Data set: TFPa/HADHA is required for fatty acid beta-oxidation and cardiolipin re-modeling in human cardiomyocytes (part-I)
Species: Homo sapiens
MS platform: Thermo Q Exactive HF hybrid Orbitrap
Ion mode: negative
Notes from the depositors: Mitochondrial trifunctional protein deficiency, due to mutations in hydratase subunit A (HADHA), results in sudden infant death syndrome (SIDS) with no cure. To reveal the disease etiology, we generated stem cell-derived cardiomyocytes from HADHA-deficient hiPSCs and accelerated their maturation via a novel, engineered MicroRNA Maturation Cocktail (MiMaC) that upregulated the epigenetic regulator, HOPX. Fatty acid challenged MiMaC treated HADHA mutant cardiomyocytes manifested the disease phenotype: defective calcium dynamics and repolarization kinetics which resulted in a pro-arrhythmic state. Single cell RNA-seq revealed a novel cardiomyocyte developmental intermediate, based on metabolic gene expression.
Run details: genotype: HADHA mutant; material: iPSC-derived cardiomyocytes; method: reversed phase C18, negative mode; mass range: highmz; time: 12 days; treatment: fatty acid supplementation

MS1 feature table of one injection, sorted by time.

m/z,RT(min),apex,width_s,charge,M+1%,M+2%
1687.2040,5.18,2.7e4,3,1,97,57
1706.1745,5.19,2.3e4,2,1,110,-
1584.1444,5.19,1.8e5,9,-,-,-
1568.1666,5.19,1.7e5,2,1,103,69
1578.1040,5.19,1.1e5,3,-,-,-
1542.1385,5.19,6.7e4,3,-,-,-
1544.1458,5.19,4.8e4,2,-,-,-
1529.1423,5.19,2.4e4,2,-,-,-
1657.1544,5.19,3.7e4,3,-,-,-
1725.1944,5.19,2.6e4,3,1,116,-
1297.8358,5.20,5.1e4,3,1,80,-
1683.1823,5.20,4.9e4,2,1,93,59
1464.8956,5.20,4.0e4,3,1,92,47
1255.7897,5.20,3.6e4,3,1,75,32
1589.0963,5.20,2.9e4,3,-,-,-
1616.1127,5.20,2.9e4,1,-,-,-
1536.0484,5.20,4.3e4,2,1,82,-
1535.0312,5.20,2.8e4,1,-,-,-
1505.0614,5.20,2.2e4,3,-,-,-
1511.0250,5.21,2.7e4,2,-,-,-
1276.0195,5.21,1.5e5,3,1,77,42
1562.0732,5.22,1.5e5,5,1,103,-
1396.0116,5.22,1.4e5,4,-,-,-
1441.0888,5.22,1.2e5,5,-,-,-
1480.0709,5.22,1.1e5,2,1,109,-
1438.0247,5.22,8.2e4,4,1,94,-
1436.0966,5.22,8.0e4,2,1,82,-
1343.8145,5.22,4.3e4,3,1,92,-
1543.9978,5.22,3.8e4,2,-,-,-
1433.0216,5.22,3.0e4,2,-,-,-
1421.0057,5.22,2.2e4,2,-,-,-
1440.0824,5.22,7.7e4,5,-,-,-
1751.2302,5.22,4.6e4,4,-,-,-
1751.7218,5.22,3.5e4,3,-,-,-
1426.0333,5.22,3.4e4,3,-,-,-
1293.8660,5.22,3.1e4,4,1,75,-
1422.0082,5.22,3.0e4,1,-,-,-
1381.0003,5.22,2.6e4,3,-,-,-
1557.1982,5.23,3.9e4,3,-,-,-
1646.1996,5.23,3.7e4,3,-,-,-
1495.1027,5.24,1.2e5,4,-,-,-
1370.9758,5.24,5.5e4,5,1,103,-
1715.6814,5.24,5.2e4,3,2,197,-
1336.9170,5.24,5.2e4,5,1,51,-
1985.8350,5.24,4.6e4,2,-,-,-
1485.1349,5.24,4.4e4,4,-,-,-
1545.0085,5.24,4.3e4,2,-,-,-
1624.5824,5.24,4.3e4,2,-,-,-
1251.7922,5.24,4.2e4,3,1,70,-
1394.9860,5.24,3.8e4,2,-,-,-
1369.0536,5.25,1.8e5,4,1,86,48
1448.2527,5.25,1.3e5,3,-,-,-
1471.1242,5.25,9.8e4,4,-,-,-
1719.2269,5.25,9.6e4,3,2,178,-
1260.0214,5.25,8.3e4,3,1,112,-
1458.1271,5.25,7.6e4,2,-,-,-
1706.2189,5.25,3.9e4,2,-,-,-
1360.9366,5.25,2.3e4,2,-,-,-
1446.8642,5.25,1.5e5,3,3,131,-
1992.4139,5.25,1.2e5,3,1,126,81
1447.3111,5.25,9.9e4,2,2,118,-
1431.0220,5.25,7.0e4,4,1,87,-
1221.8269,5.25,5.3e4,5,1,94,61
1583.2201,5.25,1.3e5,3,1,116,-
1959.3261,5.25,1.1e5,3,1,98,65
1445.7583,5.25,8.9e4,2,1,89,-
1707.2182,5.25,8.9e4,3,-,-,-
1537.1093,5.25,8.3e4,4,-,-,-
1722.7660,5.25,6.6e4,2,2,141,-
1986.8299,5.25,4.9e4,3,-,-,-
1707.7310,5.25,2.5e4,2,-,-,-
1613.1686,5.26,1.6e5,4,1,49,-
1442.0904,5.26,8.8e4,5,1,69,-
1460.0490,5.26,8.4e4,2,1,75,-
1461.0458,5.26,6.9e4,3,-,-,-
1759.2176,5.26,6.4e4,3,2,111,-
1335.9119,5.26,6.2e4,5,-,-,-
1246.8556,5.26,6.1e4,4,1,99,-
1637.1883,5.26,5.8e4,2,-,-,-
1750.2602,5.26,4.8e4,2,-,-,-
1587.1946,5.27,6.1e4,2,-,-,-
1210.7396,5.27,5.8e4,3,-,-,-
1510.0950,5.27,5.7e4,3,-,-,-
1487.0596,5.27,2.9e4,2,-,-,-
1626.9445,5.27,2.3e4,6,-,-,-
1763.2574,5.27,5.9e4,3,-,-,-
1678.2015,5.28,1.2e5,3,1,96,64
1494.0201,5.28,9.5e4,2,1,82,-
1733.2359,5.28,4.3e4,2,-,-,-
1588.0901,5.28,4.0e4,1,-,-,-
1557.1043,5.28,4.2e4,2,-,-,-
1567.1033,5.29,9.9e4,4,1,41,-
1472.2667,5.29,8.3e4,2,-,-,-
1209.7375,5.29,7.3e4,4,-,-,-
1638.1781,5.29,6.1e4,3,1,110,-
1650.1673,5.30,1.3e5,3,1,104,-
1322.0624,5.30,1.2e5,2,1,78,-
1493.1090,5.30,1.1e5,3,1,63,-
1497.1412,5.30,8.0e4,2,-,-,-
1287.8317,5.30,7.4e4,5,1,90,-
1624.1541,5.30,6.7e4,2,1,94,106
1583.1157,5.30,4.4e4,1,-,-,-
1995.3748,5.30,3.8e4,2,1,153,-
1287.0457,5.30,3.5e4,5,-,-,-
1379.9893,5.30,3.1e4,3,-,-,-
1570.1180,5.30,2.7e4,4,-,-,-
1522.1081,5.31,1.8e5,4,-,-,-
1498.2890,5.31,1.3e5,3,1,81,-
1422.0307,5.31,1.2e5,6,-,-,-
1497.8387,5.31,1.2e5,4,1,99,-
1588.1694,5.31,1.1e5,5,1,90,-
1579.1651,5.31,9.6e4,2,-,-,-
1395.0652,5.31,9.1e4,4,1,113,47
1511.1652,5.31,8.5e4,2,-,-,-
1520.0382,5.31,7.7e4,2,1,114,-
1248.8476,5.31,5.5e4,2,-,-,-
1272.8651,5.31,4.0e4,5,-,-,-
1386.9561,5.31,3.1e4,4,-,-,-
1537.1634,5.31,1.0e5,3,-,-,-
1361.9285,5.31,7.2e4,5,1,105,77
1482.8722,5.31,6.8e4,3,-,-,-
1544.1007,5.31,3.9e4,3,1,108,89
1596.1266,5.31,3.4e4,2,-,-,-
1301.0580,5.32,3.1e4,3,-,-,-
1387.9591,5.32,2.8e4,4,-,-,-
1862.3935,5.32,2.6e4,2,-,-,-
1617.1276,5.32,2.4e4,3,-,-,-
1409.0437,5.32,2.1e4,4,-,-,-
1452.0975,5.33,4.1e4,1,-,-,-
1861.8971,5.33,6.2e4,2,1,28,-
1886.9107,5.33,5.9e4,4,2,164,-
1319.8826,5.33,3.0e4,4,1,87,-
1289.8361,5.33,2.1e4,3,-,-,-
1676.1850,5.33,2.1e4,1,-,-,-
1482.3122,5.33,8.3e4,3,1,97,43
1483.2695,5.33,6.6e4,2,-,-,-
1527.3717,5.33,5.1e4,2,-,-,-
1572.1202,5.33,4.4e4,3,-,-,-
1273.8696,5.33,3.6e4,4,-,-,-
1286.0402,5.33,3.2e4,4,-,-,-
1300.0555,5.33,3.2e4,4,-,-,-
1569.1117,5.33,2.9e4,1,-,-,-
1222.9342,5.33,2.4e4,1,-,-,-
1546.1237,5.34,2.7e4,2,-,-,-
1608.1394,5.34,1.0e5,4,1,98,68
1595.1270,5.34,4.9e4,3,-,-,-
1874.3969,5.34,3.7e4,2,-,-,-
1527.3267,5.34,3.1e4,2,-,-,-
1925.3068,5.35,1.5e5,2,1,103,91
1523.0970,5.35,1.5e5,3,-,-,-
1563.1780,5.35,9.5e4,3,-,-,-
1587.1655,5.35,9.0e4,6,-,-,-
1615.1711,5.35,8.3e4,3,-,-,-
1550.2017,5.35,4.6e4,2,-,-,-
1209.7355,5.35,3.6e4,3,-,-,-
1507.1318,5.35,3.0e4,2,-,-,-
1326.4259,5.35,2.3e4,3,-,-,-
1321.8848,5.35,2.1e4,3,-,-,-
1211.7523,5.36,1.4e5,2,1,75,57
1238.7715,5.36,1.3e5,2,1,88,41
1620.1346,5.36,2.8e4,2,1,94,-
1550.0997,5.37,7.6e4,3,-,-,-
1634.1509,5.37,6.4e4,2,1,101,61
1640.1881,5.37,4.1e4,2,1,93,50
1339.4333,5.37,4.0e4,2,-,-,-
1260.7940,5.37,3.6e4,2,-,-,-
1478.1128,5.37,2.5e4,2,-,-,-
1398.0250,5.37,5.6e4,2,1,96,39
1924.9144,5.37,2.4e4,3,-,-,-
1462.1018,5.37,3.8e4,1,1,33,-
1899.9180,5.37,3.7e4,2,2,203,-
1875.2836,5.37,2.8e4,2,1,122,-
1626.1630,5.37,2.4e4,2,-,-,-
1660.1734,5.38,1.7e5,5,1,93,51
1575.2127,5.38,7.9e4,2,1,74,36
1599.1526,5.38,5.0e4,4,-,-,-
1915.9357,5.38,2.4e4,3,-,-,-
1936.3572,5.38,2.4e4,1,-,-,-
1736.1536,5.38,2.3e4,4,-,-,-
1420.4954,5.38,2.2e4,3,2,112,-
1521.1111,5.38,2.2e4,1,-,-,-
1938.9349,5.38,1.1e5,4,1,174,96
1646.1516,5.38,4.6e4,1,1,75,55
1557.1392,5.39,3.8e4,5,-,-,-
1562.0459,5.39,3.0e4,2,-,-,-
1507.1387,5.39,3.0e4,3,-,-,-
1559.6579,5.39,2.3e4,1,-,-,-
1940.4385,5.39,1.7e5,4,-,-,-
1951.9400,5.39,3.3e4,2,-,-,-
1489.1084,5.39,2.5e4,2,-,-,-
1580.4867,5.39,3.6e4,3,-,-,-
1939.4372,5.40,1.8e5,5,-,-,-
1914.4240,5.40,1.6e5,5,-,-,-
1914.9323,5.40,1.0e5,4,-,-,-
1912.9136,5.40,6.5e4,5,2,261,-
1466.0596,5.40,2.8e4,2,1,103,-
1577.9241,5.40,1.9e5,4,2,129,-
1578.4809,5.40,7.6e4,4,2,209,-
1578.8565,5.40,6.9e4,4,2,204,-
1941.4367,5.40,5.6e4,4,-,-,-
1595.5421,5.40,5.3e4,2,-,-,-
1488.1046,5.40,4.7e4,3,-,-,-
1578.5500,5.40,3.6e4,4,-,-,-
1504.2432,5.40,3.2e4,2,-,-,-
1737.1610,5.40,3.1e4,4,-,-,-
1658.7393,5.40,2.7e4,1,-,-,-
1597.5901,5.40,2.5e4,1,-,-,-
1470.0840,5.40,2.4e4,3,-,-,-
1561.0614,5.41,4.0e4,1,-,-,-
1957.9547,5.41,4.0e4,3,2,152,-
1915.4219,5.42,5.3e4,4,-,-,-
1731.7290,5.42,7.3e4,2,2,157,-
1663.1804,5.42,4.1e4,4,-,-,-
1569.1723,5.42,3.9e4,4,-,-,-
1563.1381,5.42,2.5e4,2,-,-,-
1493.0803,5.43,6.0e4,3,-,-,-
1612.1810,5.43,4.4e4,6,-,-,-
1264.8324,5.43,3.1e4,3,-,-,-
1801.2937,5.43,2.6e4,2,-,-,-
1351.9384,5.43,1.1e5,3,2,157,-
1951.4436,5.43,3.1e4,3,1,174,-
1937.9297,5.43,2.2e4,3,2,243,-
1589.1893,5.44,3.5e4,3,-,-,-
1757.7409,5.44,3.0e4,2,-,-,-
1745.7414,5.44,3.8e4,2,-,-,-
1964.9479,5.45,4.5e4,4,1,93,-
1951.9369,5.45,3.7e4,3,2,147,-
1546.1184,5.46,1.0e5,3,1,105,-
1516.0745,5.46,1.0e5,6,1,106,-
1450.0837,5.46,9.1e4,2,1,87,51
1686.1870,5.46,8.8e4,2,1,92,-
1664.1861,5.46,8.6e4,3,1,88,-
1556.1415,5.46,7.6e4,7,-,-,-
1598.1385,5.46,6.6e4,4,-,-,-
1377.9557,5.46,5.3e4,3,2,114,-
1356.0989,5.46,5.0e4,5,1,85,-
1364.9478,5.46,4.5e4,2,1,118,-
1390.4596,5.46,4.2e4,1,-,-,-
1758.2492,5.46,4.2e4,2,-,-,-
1965.4487,5.46,3.8e4,3,-,-,-
1291.0585,5.46,3.7e4,3,-,-,-
1366.4533,5.46,3.6e4,3,-,-,-
1532.0988,5.46,3.5e4,1,1,87,-
1354.0682,5.46,3.3e4,3,1,86,-
1210.0108,5.46,2.9e4,2,-,-,-
1650.1688,5.46,2.9e4,5,1,77,100
1573.1334,5.46,2.4e4,4,-,-,-
1976.9505,5.46,2.3e4,2,2,215,-
1989.9557,5.46,2.3e4,2,-,-,-
1771.2514,5.47,2.9e4,2,-,-,-
1499.0665,5.47,4.4e4,4,-,-,-
1479.9827,5.47,2.7e4,8,-,-,-
1382.1182,5.48,1.1e5,3,1,102,40
1543.0942,5.48,1.1e5,4,-,-,-
1666.1996,5.48,1.0e5,4,1,76,39
1300.0566,5.48,7.8e4,4,1,96,47
1704.2135,5.48,7.2e4,4,1,126,85
1587.1193,5.48,6.6e4,3,1,72,-
1990.4564,5.48,4.0e4,3,1,140,-
1736.1985,5.48,3.8e4,3,1,109,64
1520.0929,5.48,3.1e4,5,-,-,-
1574.1322,5.49,1.3e5,6,1,94,-
1712.2039,5.49,8.2e4,5,1,125,79
1594.1886,5.49,4.8e4,5,-,-,-
1978.4577,5.49,4.5e4,3,1,82,-
1609.1681,5.49,4.1e4,3,-,-,-
1378.9589,5.49,4.0e4,4,-,-,-
1990.9654,5.49,3.5e4,3,2,158,-
1978.9602,5.49,3.3e4,5,1,112,-
1626.1684,5.49,1.1e5,6,1,84,-
1459.0698,5.49,3.3e4,5,-,-,-
1338.0703,5.49,2.8e4,4,1,117,-
1577.2230,5.50,6.5e4,3,-,-,-
1966.4577,5.50,5.3e4,3,1,47,-
1699.1909,5.50,5.1e4,6,1,57,-
1672.1749,5.51,3.5e4,2,1,92,65
1688.2018,5.51,3.3e4,6,1,50,-
1966.9594,5.51,2.9e4,6,-,-,-
1408.0401,5.51,2.4e4,2,1,77,-
1379.9883,5.51,2.2e4,4,-,-,-
1416.0432,5.51,2.1e4,2,-,-,-
1450.0612,5.52,7.9e4,3,-,-,-
1487.1016,5.52,5.9e4,2,-,-,-
1520.1481,5.52,5.7e4,2,1,95,-
1475.0666,5.52,5.7e4,4,-,-,-
1615.1961,5.52,5.4e4,3,-,-,-
1449.1368,5.52,5.2e4,2,-,-,-
1698.1893,5.52,5.0e4,5,-,-,-
1566.1662,5.52,4.4e4,3,1,71,-
1588.1671,5.52,4.0e4,2,-,-,-
1275.8296,5.52,3.4e4,4,1,87,-
1583.1453,5.52,2.7e4,5,-,-,-
1568.1253,5.52,2.3e4,4,1,104,-
1483.0860,5.52,2.2e4,2,-,-,-
1624.1693,5.53,6.2e4,6,1,103,-
1572.2139,5.53,5.0e4,4,1,86,-
1570.0997,5.53,3.5e4,3,1,89,40
1452.1287,5.53,1.9e5,3,1,92,27
1638.2045,5.53,1.6e5,4,1,111,-
1249.8147,5.53,1.5e5,4,1,70,36
1612.1888,5.53,1.3e5,3,1,95,-
1498.1193,5.53,4.9e4,2,-,-,-
1550.1311,5.53,4.3e4,4,-,-,-
1472.1009,5.53,2.7e4,1,1,63,-
1417.0361,5.53,2.4e4,4,-,-,-
1537.1330,5.54,1.6e5,6,-,-,-
1464.1279,5.54,1.4e5,3,1,92,35
1463.0712,5.54,5.0e4,3,-,-,-
1601.1583,5.54,4.2e4,3,-,-,-
1644.2096,5.54,3.8e4,3,1,49,-
1659.2295,5.54,3.8e4,3,-,-,-
1419.0389,5.54,3.5e4,2,1,77,44
1440.0422,5.54,3.3e4,4,-,-,-
1391.0131,5.54,2.7e4,2,1,88,74
1329.9261,5.54,2.6e4,2,1,84,65
1363.0618,5.54,2.6e4,4,1,102,66
1665.2231,5.54,2.2e4,2,-,-,-
1539.1464,5.54,2.7e4,2,-,-,-
1556.1539,5.56,1.2e5,4,-,-,-
1634.1298,5.56,7.9e4,3,1,111,64
1339.0766,5.56,2.7e4,3,-,-,-
1300.0555,5.56,7.7e4,3,-,-,-
1490.0548,5.58,6.0e4,3,-,-,-
1315.0742,5.58,5.8e4,3,1,39,-
1607.1097,5.58,3.1e4,2,-,-,-
1337.8896,5.58,3.1e4,3,1,108,-
1475.0568,5.58,2.3e4,0,-,-,-
1211.7506,5.58,1.8e5,3,1,76,25
1610.1344,5.58,1.7e5,5,1,79,45
1413.0779,5.58,1.5e5,3,1,99,61
1491.0452,5.58,1.2e5,2,-,-,-
1470.0616,5.58,1.2e5,7,-,-,-
1516.0691,5.58,1.1e5,4,1,100,-
1480.0742,5.58,1.1e5,2,1,103,47
1441.0259,5.58,1.0e5,3,-,-,-
1608.1207,5.58,1.0e5,5,1,87,-
1471.1437,5.58,8.4e4,3,1,49,-
1367.8417,5.58,7.6e4,4,1,91,49
1501.1010,5.58,7.5e4,2,-,-,-
1379.9327,5.58,7.4e4,1,1,125,76
1534.3843,5.58,6.6e4,3,-,-,-
1301.0594,5.58,5.9e4,3,1,57,-
1533.7855,5.58,5.8e4,3,2,180,-
1336.0779,5.58,5.2e4,2,1,34,58
1309.8270,5.58,4.7e4,4,-,-,-
1660.1511,5.58,4.4e4,3,1,65,-
1632.0529,5.58,4.4e4,3,-,-,-
1533.8509,5.59,1.9e5,3,1,87,-
1540.1286,5.59,1.7e5,4,1,65,-
1534.3175,5.59,1.6e5,3,1,85,42
1307.8193,5.59,1.3e5,5,-,-,-
1531.0964,5.59,1.2e5,3,-,-,-
1356.0825,5.59,9.8e4,3,-,-,-
1444.0430,5.59,7.2e4,3,-,-,-
1265.8529,5.59,6.9e4,3,1,110,49
1291.8805,5.59,5.1e4,3,1,46,-
1363.9182,5.59,4.3e4,2,-,-,-
1404.9652,5.59,3.6e4,2,1,55,32
1328.8141,5.59,3.5e4,2,-,-,-
1471.0598,5.60,5.1e4,4,-,-,-
1310.8283,5.60,2.9e4,3,-,-,-
1308.8236,5.61,9.2e4,6,-,-,-
1357.0843,5.61,7.1e4,2,1,44,-
1290.8791,5.61,4.3e4,4,-,-,-
1327.8096,5.61,4.0e4,5,-,-,-
1589.1569,5.61,4.0e4,2,-,-,-
1633.0529,5.61,3.3e4,3,-,-,-
1344.8318,5.61,2.6e4,3,-,-,-
1606.1007,5.61,2.3e4,3,-,-,-
1510.3154,5.62,5.9e4,1,1,85,-
1549.1035,5.62,4.6e4,3,-,-,-
1389.0768,5.62,4.6e4,4,-,-,-
1595.2133,5.62,4.0e4,2,1,103,67
1524.1044,5.62,2.9e4,2,-,-,-
1405.9635,5.62,2.3e4,2,-,-,-
1515.1121,5.62,1.4e5,4,1,45,-
1583.0898,5.62,6.8e4,4,-,-,-
1522.1610,5.62,5.1e4,2,1,49,-
1510.8602,5.62,4.5e4,1,-,-,-
1566.1182,5.62,4.3e4,4,1,69,-
1571.2097,5.62,2.8e4,2,-,-,-
1419.0377,5.62,2.2e4,2,-,-,-
1390.0794,5.63,4.7e4,3,-,-,-
1637.1542,5.63,3.5e4,4,-,-,-
1550.1106,5.63,2.5e4,3,-,-,-
1446.0612,5.63,2.4e4,4,-,-,-
1613.1512,5.63,3.2e4,5,-,-,-
1462.1112,5.64,1.7e5,4,-,-,-
1606.1764,5.64,4.2e4,2,1,32,-
1539.1560,5.64,1.6e5,2,-,-,-
1490.1165,5.64,1.1e5,3,1,70,-
1508.0639,5.64,1.1e5,2,1,85,-
1445.0539,5.64,4.0e4,4,-,-,-
1466.0583,5.64,3.2e4,4,-,-,-
1572.2028,5.64,2.9e4,2,-,-,-
1434.0896,5.64,2.8e4,3,1,84,-
1550.1754,5.65,2.1e4,3,1,91,-
1305.8401,5.65,3.0e4,3,1,82,-
1516.0672,5.66,1.6e5,3,1,105,-
1540.0748,5.66,1.3e5,4,1,99,-
